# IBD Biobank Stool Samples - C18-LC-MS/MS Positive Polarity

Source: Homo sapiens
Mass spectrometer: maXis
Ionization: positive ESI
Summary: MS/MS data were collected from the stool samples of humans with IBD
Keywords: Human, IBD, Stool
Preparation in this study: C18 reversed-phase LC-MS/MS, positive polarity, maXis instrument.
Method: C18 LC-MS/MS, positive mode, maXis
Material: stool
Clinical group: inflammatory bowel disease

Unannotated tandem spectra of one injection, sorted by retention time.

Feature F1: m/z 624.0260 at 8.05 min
above 33% of base peak at m/z 622.0219.
8-33% at m/z 321.2355, 322.2390, 539.9991.
below 8% at m/z 323.2416, 327.2247, 393.9652, 455.9825, 475.9869, 477.9827, 558.0092, 624.0248.

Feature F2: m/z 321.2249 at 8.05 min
above 33% of base peak at m/z 321.2212.
below 8% at m/z 95.0826, 105.0633, 107.0819, 112.1110, 119.0749, 133.0962, 137.0800, 151.0323, 177.0292, 179.1299, 181.0424, 183.0932, 187.1372, 189.0837, 192.0196, 203.1271, 209.1744, 243.7422, 251.1240, 275.1025, 305.8277.

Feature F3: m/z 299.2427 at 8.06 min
above 33% of base peak at m/z 95.0804, 109.0953, 123.1104, 133.0937, 141.1196, 147.1086.
8-33% at m/z 97.0961, 105.0637, 107.0792, 119.0797, 135.1086, 137.1240, 149.1248, 151.1401, 161.1252, 169.1487, 175.1379, 183.1634, 189.1515, 235.2289, 245.2125, 253.2380.

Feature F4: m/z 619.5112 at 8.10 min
above 33% of base peak at m/z 321.2528.
8-33% at m/z 322.2549.
below 8% at m/z 323.2566, 540.0239.

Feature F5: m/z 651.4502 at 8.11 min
above 33% of base peak at m/z 353.1889, 371.2003.
8-33% at m/z 372.2035, 651.4476.
below 8% at m/z 215.0652, 271.0914, 299.1237, 351.1776, 352.1822, 354.1934, 355.1899, 369.2029, 370.2042, 373.2019, 389.2122, 391.2114.

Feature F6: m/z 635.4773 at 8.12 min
above 33% of base peak at m/z 337.2164, 355.2269, 373.2371, 635.4778.
8-33% at m/z 321.2533, 337.1129, 338.2191, 356.2303, 374.2394.
below 8% at m/z 198.1528, 281.2568, 322.2552, 333.2446, 335.1381, 336.1345, 338.1211, 339.2242, 341.1249, 355.2840, 357.2286, 373.3038, 396.2463.

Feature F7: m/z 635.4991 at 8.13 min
above 33% of base peak at m/z 337.2292, 355.2396, 373.2519.
8-33% at m/z 338.2311, 356.2426, 374.2564, 635.4969.
below 8% at m/z 299.2783, 321.2613, 322.2646, 333.2608, 335.1497, 335.2457, 336.2878, 337.1266, 338.1292, 338.1949, 339.2298, 353.1995, 357.2437, 359.2332, 375.2532.

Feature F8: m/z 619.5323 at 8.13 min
above 33% of base peak at m/z 321.2631.
8-33% at m/z 322.2656.
below 8% at m/z 323.2682, 540.0433.

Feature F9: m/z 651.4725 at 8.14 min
above 33% of base peak at m/z 353.2007, 371.2130.
8-33% at m/z 354.2035, 369.2140, 372.2162, 373.2145, 651.4719.
below 8% at m/z 215.0720, 271.1022, 273.1004, 295.1175, 321.2605, 350.2868, 351.1893, 351.2889, 352.1898, 355.2045, 370.2169, 374.2150, 389.2247, 391.2248.

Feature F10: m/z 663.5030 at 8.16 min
above 33% of base peak at m/z 663.5029.
8-33% at m/z 365.1557, 367.3035.
below 8% at m/z 133.0901, 269.0185, 321.2537, 322.2598, 337.2901, 343.2402, 344.2479, 350.0871, 353.1999, 363.2717, 364.1886, 365.2901, 366.1648, 367.1628, 368.3032, 369.1902, 371.2058, 660.5479, 661.1252.

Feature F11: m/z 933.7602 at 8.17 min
above 33% of base peak at m/z 635.4925, 636.4965.
8-33% at m/z 337.2251, 355.2364, 373.2482, 637.4981.
below 8% at m/z 338.2285, 356.2419, 374.2501, 639.4877.

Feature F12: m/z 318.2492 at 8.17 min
above 33% of base peak at m/z 95.0900, 107.0914, 109.1057, 121.1085, 123.1241, 133.1072, 141.1350, 151.1214, 169.1706, 177.1786, 181.1008, 187.0739, 205.1012, 235.1348, 235.2559, 245.2423, 253.2660, 263.2533, 281.2627, 299.2752.
8-33% at m/z 161.0820, 189.1724.

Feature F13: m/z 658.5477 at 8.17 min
above 33% of base peak at m/z 133.0947, 177.1220, 321.2595, 359.2150, 375.2033, 376.2083, 459.3042.
8-33% at m/z 150.0712, 173.0358, 187.0161, 219.0638, 259.0799, 273.0947, 291.1103, 357.1978, 359.2777, 360.2876, 361.2640, 374.2145, 379.2118, 460.3078, 655.4636.

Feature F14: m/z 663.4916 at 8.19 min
above 33% of base peak at m/z 663.4949.
8-33% at m/z 365.2800, 367.2977.
below 8% at m/z 238.9391, 243.1135, 321.2535, 339.3204, 339.3533, 340.2511, 343.2375, 344.2448, 361.2538, 362.2187, 363.2558, 364.1981, 365.1476, 366.1546, 367.2533, 368.3011, 373.2390, 381.2091, 429.2823.

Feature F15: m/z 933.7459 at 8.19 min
above 33% of base peak at m/z 635.4829, 636.4861.
8-33% at m/z 337.2191, 355.2316, 373.2419, 637.4900.
below 8% at m/z 338.2247, 356.2341, 638.4924, 639.4750.

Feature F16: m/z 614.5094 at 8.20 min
above 33% of base peak at m/z 299.2706, 321.2534.
8-33% at m/z 97.1060, 133.0907, 141.1320, 177.1199, 221.1460, 253.2652, 281.2580, 300.2747, 355.2296, 373.2407, 415.2704.
below 8% at m/z 245.2346, 263.2460, 264.2535, 282.2648, 319.2373, 322.2570, 337.2182, 416.2723, 614.5117.

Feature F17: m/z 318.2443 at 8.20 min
above 33% of base peak at m/z 95.0888, 107.0899, 109.1065, 123.1240, 141.1329, 175.1568, 263.2480.
8-33% at m/z 133.1055, 134.1081, 135.1206, 139.0647, 151.0493, 173.0619, 181.0612, 183.1880, 187.0728, 199.1744, 235.2538, 245.2377, 253.2638, 254.2625, 309.2194.

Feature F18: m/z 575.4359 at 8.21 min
above 33% of base peak at m/z 575.4357.
below 8% at m/z 112.1384, 117.0127, 133.0868, 183.0818, 204.0964, 239.2120, 257.1112, 321.2527, 371.2046, 379.1342, 393.2195, 416.9821, 418.1479, 464.6894, 468.0334, 479.0027, 502.7790, 533.3103, 555.9894, 566.6752, 568.0483.

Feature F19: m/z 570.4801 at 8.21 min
above 33% of base peak at m/z 133.0918, 177.1213, 371.2421.
8-33% at m/z 47.9615, 221.1462, 239.1586, 265.1770, 327.2121, 372.2435.
below 8% at m/z 134.0965, 195.1213, 262.0593, 275.1713, 309.1975, 321.2566, 328.2216, 343.2331, 373.2462, 396.0312, 427.7793, 439.0018, 561.1807.

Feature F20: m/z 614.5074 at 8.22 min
above 33% of base peak at m/z 299.2699, 321.2533.
8-33% at m/z 133.0913, 177.1167, 253.2643, 281.2601, 300.2717, 322.2559, 373.2385, 415.2753.
below 8% at m/z 123.1231, 221.1487, 221.2365, 315.2393, 316.2878, 319.2361, 337.2149, 343.2342, 355.2319, 356.2293, 372.2492, 614.5107.

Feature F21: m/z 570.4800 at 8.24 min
above 33% of base peak at m/z 133.0918, 177.1198, 371.2449.
8-33% at m/z 96.0477, 101.8646, 175.1073, 178.1206, 179.1337, 181.0731, 185.1968, 221.1463, 297.1042, 321.2515, 327.2132, 327.2377, 344.7386, 365.1971, 372.2393, 372.3033, 490.0191, 515.8381, 570.4735.

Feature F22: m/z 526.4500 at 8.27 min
above 33% of base peak at m/z 133.0905, 177.1176, 327.2118.
8-33% at m/z 112.1254, 134.0926, 140.0713, 151.1102, 162.1408, 177.1469, 178.1212, 221.1456, 272.8801, 283.1821, 309.1996, 322.2556, 328.2151, 337.2184, 344.1283, 355.2324, 371.2091, 401.1492, 445.2698.

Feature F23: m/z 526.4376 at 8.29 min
above 33% of base peak at m/z 133.0882, 177.1140, 327.2054.
8-33% at m/z 89.0596, 124.0800, 130.1598, 135.0944, 178.1212, 195.1274, 197.0713, 212.0503, 221.1332, 236.0819, 239.1521, 280.3007, 283.1773, 312.1133, 337.2110, 349.1982, 355.2185, 371.1915, 456.1555.

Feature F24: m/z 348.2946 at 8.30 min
above 33% of base peak at m/z 121.0658.
8-33% at m/z 122.0721, 151.1232, 169.1619, 173.0961, 173.1301, 174.1202, 188.1493, 189.1349, 191.0176, 201.1090, 207.1066, 223.0260, 228.2392, 245.9579, 261.2743, 303.3057, 327.9541, 332.9985, 333.1836, 338.2094, 346.2773.

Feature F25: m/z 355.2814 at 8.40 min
above 33% of base peak at m/z 355.2812.
below 8% at m/z 117.0681, 149.1310, 151.1538, 155.0385, 158.9060, 164.9205, 173.0385, 173.0751, 200.0362, 214.0868, 224.1639, 236.0674, 245.2174, 261.7589, 272.9091, 315.1887, 322.2148, 327.9454, 331.2184, 339.8805, 353.2225.

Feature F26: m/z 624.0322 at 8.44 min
above 33% of base peak at m/z 622.0291.
8-33% at m/z 540.0049.
below 8% at m/z 393.9694, 413.9760, 415.9718, 455.9862, 475.9924, 477.9885, 541.0068, 558.0143, 624.0324.

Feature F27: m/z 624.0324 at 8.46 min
above 33% of base peak at m/z 622.0290.
8-33% at m/z 540.0050.
below 8% at m/z 393.9704, 413.9762, 455.9872, 475.9912, 477.9886, 558.0137, 624.0309.

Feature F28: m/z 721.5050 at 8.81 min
above 33% of base peak at m/z 721.5032.
8-33% at m/z 420.2463.
below 8% at m/z 151.0840, 166.0864, 205.1199, 263.9630, 267.1601, 285.1732, 303.1874, 323.2489, 337.0862, 337.2030, 340.9731, 398.2605, 421.2495, 437.1858, 467.2484, 530.1754, 540.7591, 663.1208, 684.3306, 700.5768.

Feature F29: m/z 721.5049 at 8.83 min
above 33% of base peak at m/z 721.5048.
below 8% at m/z 102.0669, 134.1013, 144.0889, 148.1229, 166.0967, 197.9779, 267.1596, 286.1834, 303.0732, 303.1851, 317.1821, 333.1475, 398.2567, 417.5006, 420.2480, 421.2476, 425.1261, 516.6153, 663.0427, 664.4302, 693.4349.

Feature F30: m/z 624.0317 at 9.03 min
above 33% of base peak at m/z 622.0287.
8-33% at m/z 540.0052.
below 8% at m/z 331.9535, 393.9697, 413.9752, 415.9707, 455.9874, 475.9920, 477.9891, 558.0156, 624.0316.

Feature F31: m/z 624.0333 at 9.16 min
above 33% of base peak at m/z 622.0291.
8-33% at m/z 540.0058.
below 8% at m/z 331.9535, 393.9700, 455.9858, 475.9930, 477.9872, 558.0142, 624.0329.

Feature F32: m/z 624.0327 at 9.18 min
above 33% of base peak at m/z 622.0292.
8-33% at m/z 540.0056.
below 8% at m/z 393.9691, 455.9868, 475.9932, 477.9881, 541.0062, 558.0162, 624.0327.

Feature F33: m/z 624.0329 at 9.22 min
above 33% of base peak at m/z 622.0294.
8-33% at m/z 540.0052.
below 8% at m/z 393.9690, 415.9720, 455.9862, 475.9957, 477.9888, 558.0165, 624.0327.

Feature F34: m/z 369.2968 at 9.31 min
above 33% of base peak at m/z 369.2959.
8-33% at m/z 132.0400, 143.0104, 154.0303, 157.0124, 177.9945, 215.1846, 281.1725, 323.2289, 327.2298, 367.1901.
below 8% at m/z 107.0833, 109.1003, 119.0876, 133.1157, 135.1171, 220.1288, 238.8241, 307.1975, 318.2072, 329.2435, 357.8560.

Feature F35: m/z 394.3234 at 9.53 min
above 33% of base peak at m/z 132.0997.
8-33% at m/z 95.0842, 107.0842, 109.0982, 133.1016, 147.1137, 161.1292, 175.1454, 263.2285.
below 8% at m/z 111.0789, 114.1020, 121.1004, 123.1145, 134.1030, 135.1136, 149.1292, 163.1454, 181.1530, 281.1085, 325.2094, 337.1944, 348.3255.

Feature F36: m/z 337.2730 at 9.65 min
above 33% of base peak at m/z 337.2702.
8-33% at m/z 130.9981, 140.9836, 152.0165, 152.9952, 155.0149, 164.1556, 164.9937, 166.9956, 167.0353, 170.9966, 185.0120, 187.0101, 189.0031, 192.1813, 198.9971, 199.0591, 203.0206, 211.0211, 219.0642, 225.0432, 319.1902.

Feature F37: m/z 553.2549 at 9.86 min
above 33% of base peak at m/z 553.2560.
8-33% at m/z 337.2706.
below 8% at m/z 116.0573, 120.0919, 162.0131, 179.0222, 192.0985, 221.1208, 239.1591, 267.0563, 338.2699, 345.1520, 355.0675, 399.3086, 413.0328, 419.1794, 420.1815, 487.0558, 511.3518, 540.3436, 550.3561, 551.3519.

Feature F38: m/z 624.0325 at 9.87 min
above 33% of base peak at m/z 622.0291.
8-33% at m/z 540.0053.
below 8% at m/z 331.9526, 393.9694, 413.9752, 415.9702, 455.9862, 475.9926, 477.9886, 558.0154, 624.0309.

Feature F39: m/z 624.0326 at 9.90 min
above 33% of base peak at m/z 622.0292.
8-33% at m/z 540.0052.
below 8% at m/z 331.9536, 393.9699, 413.9756, 415.9742, 455.9866, 475.9930, 477.9877, 558.0157.

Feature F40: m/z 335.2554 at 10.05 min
above 33% of base peak at m/z 335.2551.
8-33% at m/z 149.0225, 152.9872.
below 8% at m/z 119.0854, 141.1123, 147.0507, 150.0889, 164.9970, 170.9972, 187.0274, 201.8563, 205.1171, 210.1582, 214.8785, 220.8637, 242.9115, 246.2221, 251.9725, 283.1200, 295.2032, 313.2049, 333.2705.

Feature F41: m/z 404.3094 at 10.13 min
above 33% of base peak at m/z 120.0790, 166.0832.
8-33% at m/z 121.0818.
below 8% at m/z 103.0527, 131.0466, 149.0572, 167.0871, 404.3045.

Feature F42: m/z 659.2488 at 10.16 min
above 33% of base peak at m/z 659.2476.
8-33% at m/z 335.2345, 347.2336.
below 8% at m/z 211.0233, 213.1480, 336.2428, 345.2139, 345.2656, 348.0338, 391.1541, 392.2831, 403.2080, 420.1579, 443.3005, 446.2433, 448.2623, 529.9401, 582.2191, 583.2194, 616.1746, 624.4072, 640.2589.

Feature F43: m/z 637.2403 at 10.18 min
above 33% of base peak at m/z 336.9887, 393.0461, 525.1259, 581.1827, 582.1851.
8-33% at m/z 147.1014, 394.0488, 469.0703, 526.1265, 637.2372.
below 8% at m/z 133.0867, 148.1043, 162.9972, 174.9979, 239.0232, 295.0771, 327.1964, 335.2219, 337.9915, 470.0715, 527.1346, 583.1914.

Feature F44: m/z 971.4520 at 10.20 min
above 33% of base peak at m/z 335.2211.
8-33% at m/z 336.2245, 659.2177, 660.2211.
below 8% at m/z 337.2299, 338.2271, 581.1715, 637.2359, 638.2383, 661.2245.

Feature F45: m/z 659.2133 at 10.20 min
above 33% of base peak at m/z 659.2130.
below 8% at m/z 293.1764, 295.1568, 303.1981, 327.1913, 331.1773, 335.2204, 336.9825, 345.2013, 347.2130, 350.2393, 391.1193, 394.0449, 401.2177, 525.1163, 526.1183, 570.0715, 582.1860, 583.1824, 637.1672, 639.2334, 657.2962.

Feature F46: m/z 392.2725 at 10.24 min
above 33% of base peak at m/z 329.1431, 392.2727.
8-33% at m/z 98.9500, 130.9879, 149.0100, 156.9649, 158.9791, 170.9767, 172.9919, 174.9707, 184.9649, 184.9917, 188.9848, 202.9968, 307.0992, 309.1196, 311.1317, 313.1405, 325.1117, 327.1279, 331.1404, 347.1496.

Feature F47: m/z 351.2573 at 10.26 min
above 33% of base peak at m/z 351.2567.
8-33% at m/z 116.9765, 130.0426, 149.0869, 166.9960, 194.9719, 265.1793, 305.2136, 307.1176, 329.1463, 331.1925.
below 8% at m/z 98.9677, 99.9648, 123.1051, 160.1127, 189.1105, 213.0695, 231.1293, 301.0780, 310.1318, 349.1597, 349.2155.

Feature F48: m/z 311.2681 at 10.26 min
above 33% of base peak at m/z 91.0461, 97.0565, 107.0771, 109.0911, 111.0721, 121.0908, 135.1053, 149.1196, 163.1351, 177.1464, 247.2200, 265.2318.
8-33% at m/z 93.0612, 95.0775, 97.0917, 111.1087, 139.0997, 153.1173, 178.1529, 179.1668, 195.1630, 209.1721.

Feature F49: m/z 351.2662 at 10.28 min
above 33% of base peak at m/z 351.2636.
below 8% at m/z 101.0590, 107.0793, 121.0206, 123.1112, 124.0747, 130.0544, 147.1090, 154.9866, 167.9925, 193.1181, 209.0716, 210.1335, 227.1296, 229.1411, 237.8179, 260.1338, 292.7787, 313.1729, 314.1931, 339.1925, 344.1525.

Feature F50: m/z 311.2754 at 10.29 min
above 33% of base peak at m/z 107.0788, 109.0941, 121.0929, 135.1081, 149.1224, 163.1375, 247.2255, 265.2352.
8-33% at m/z 93.0635, 95.0792, 97.0593, 97.0951, 111.0733, 111.1092, 125.0880, 136.1116, 139.1027, 153.1174, 177.1517, 191.1663, 195.1622, 248.2289.

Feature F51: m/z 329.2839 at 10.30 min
above 33% of base peak at m/z 107.0784, 121.0938, 135.1082, 139.1027, 149.1230, 163.1376, 247.2262, 265.2346.
8-33% at m/z 93.0636, 95.0789, 97.0578, 97.0946, 109.0940, 111.0721, 111.1089, 125.0880, 136.1115, 153.1172, 177.1536, 191.1672, 205.1822, 248.2292.

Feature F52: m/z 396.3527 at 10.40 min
above 33% of base peak at m/z 132.1031, 170.9964, 173.0139, 174.9921.
8-33% at m/z 116.9744, 131.0009, 135.1191, 143.0037, 145.0185, 157.0182, 158.9981, 167.0376, 181.0515, 184.9898, 185.0099, 189.0092, 191.0067, 191.0106, 199.0053, 199.0294, 315.1657, 349.1954.

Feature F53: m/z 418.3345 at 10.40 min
above 33% of base peak at m/z 418.3375.
8-33% at m/z 75.9086, 107.9156, 119.0896, 145.0138, 145.0952, 190.9902, 191.9612, 201.9868, 203.0221, 203.1411, 217.0408, 218.0816, 222.0388, 231.0256, 240.0737, 326.1713, 331.2165, 351.2896, 355.1954.
below 8% at m/z 157.1544, 337.8479.

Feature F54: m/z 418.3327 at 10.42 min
above 33% of base peak at m/z 418.3342.
8-33% at m/z 108.0493, 154.0806, 313.2181.
below 8% at m/z 97.1014, 125.0111, 134.0636, 136.9467, 137.1375, 153.1549, 160.1278, 199.1277, 227.0384, 283.2201, 306.2782, 315.1638, 351.0413, 351.2947, 369.2485, 403.2384, 403.4386, 416.2267.

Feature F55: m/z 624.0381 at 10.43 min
above 33% of base peak at m/z 622.0349.
8-33% at m/z 540.0101.
below 8% at m/z 351.9631, 393.9743, 413.9798, 415.9769, 455.9923, 475.9976, 477.9933, 558.0206, 624.0402.

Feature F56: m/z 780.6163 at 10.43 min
above 33% of base peak at m/z 452.3178.
8-33% at m/z 351.2891, 453.3194.
below 8% at m/z 188.0700, 189.0683, 352.2914, 450.2650, 451.2829, 454.3223.

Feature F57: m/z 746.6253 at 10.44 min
above 33% of base peak at m/z 351.2878, 418.3297, 419.3313.
8-33% at m/z 352.2897.
below 8% at m/z 420.3375.

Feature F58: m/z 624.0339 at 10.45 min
above 33% of base peak at m/z 622.0311.
8-33% at m/z 540.0078.
below 8% at m/z 393.9725, 415.9728, 455.9887, 475.9943, 477.9897, 558.0184, 624.0342.

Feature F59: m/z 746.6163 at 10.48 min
above 33% of base peak at m/z 351.2833, 418.3241.
8-33% at m/z 352.2848, 419.3269.
below 8% at m/z 120.0733, 133.0823, 160.1523, 166.0816, 286.2431, 334.6535, 351.2452, 352.2428, 353.2910, 416.3088, 417.0257, 420.3303, 421.3314, 440.3053.

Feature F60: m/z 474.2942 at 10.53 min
above 33% of base peak at m/z 474.2926.
8-33% at m/z 117.1542, 132.1085, 137.1012, 138.0384, 140.0683, 159.9828, 172.1220, 173.1196, 211.0554, 219.1449, 239.0761, 251.0498, 269.2698, 293.0251, 316.2578, 326.2988, 327.9706, 371.2565, 430.2112, 433.3434, 471.3276.
